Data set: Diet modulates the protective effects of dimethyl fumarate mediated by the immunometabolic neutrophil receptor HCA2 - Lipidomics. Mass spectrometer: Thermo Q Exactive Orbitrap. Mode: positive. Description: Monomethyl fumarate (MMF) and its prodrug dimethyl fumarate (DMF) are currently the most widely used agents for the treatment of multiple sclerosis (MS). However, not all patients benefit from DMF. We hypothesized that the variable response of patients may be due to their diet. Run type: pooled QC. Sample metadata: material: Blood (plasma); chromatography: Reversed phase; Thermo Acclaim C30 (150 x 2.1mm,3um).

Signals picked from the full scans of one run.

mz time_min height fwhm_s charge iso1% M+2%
573.335 1.20 1.2e7 9 - - -
773.955 1.20 1.2e7 8 2 64 -
606.365 1.20 1.0e7 17 2 64 -
729.928 1.20 1.0e7 7 - - -
871.021 1.20 9.2e6 17 2 59 -
584.352 1.20 8.5e6 17 - - -
892.534 1.20 8.0e6 16 1 50 -
914.545 1.20 6.8e6 6 - - -
558.659 1.20 6.7e6 9 - - -
795.968 1.20 5.8e6 14 - - -
1194.698 1.20 4.8e6 14 - - -
1106.643 1.20 4.4e6 20 - - -
895.511 1.20 4.4e6 14 - - -
498.307 1.20 4.2e6 12 - - -
566.008 1.20 3.1e6 14 - - -
873.500 1.20 2.8e6 17 - - -
721.415 1.20 2.5e6 17 - - -
792.933 1.24 1.2e7 13 1 40 -
726.894 1.24 1.2e7 11 2 75 -
828.972 1.24 9.9e6 13 2 58 -
696.895 1.24 9.4e6 11 2 108 -
630.856 1.24 8.8e6 11 2 67 -
437.232 1.24 7.8e6 7 - - -
850.985 1.24 6.6e6 14 2 74 -
529.309 1.24 6.1e6 12 - - -
653.371 1.24 5.9e6 13 - - -
660.855 1.24 5.7e6 13 - - -
525.284 1.24 5.6e6 12 - - -
740.395 1.24 4.8e6 16 - - -
608.843 1.24 4.7e6 11 - - -
638.843 1.24 4.1e6 13 - - -
762.406 1.24 3.9e6 16 - - -
393.206 1.24 3.5e6 7 - - -
780.453 1.24 2.8e6 17 - - -
584.853 1.24 2.8e6 17 - - -
619.307 1.28 1.2e7 11 - - -
919.501 1.28 1.1e7 12 2 117 -
971.514 1.28 1.1e7 13 2 90 -
1419.780 1.28 1.1e7 8 1 86 -
941.515 1.28 9.8e6 11 2 75 -
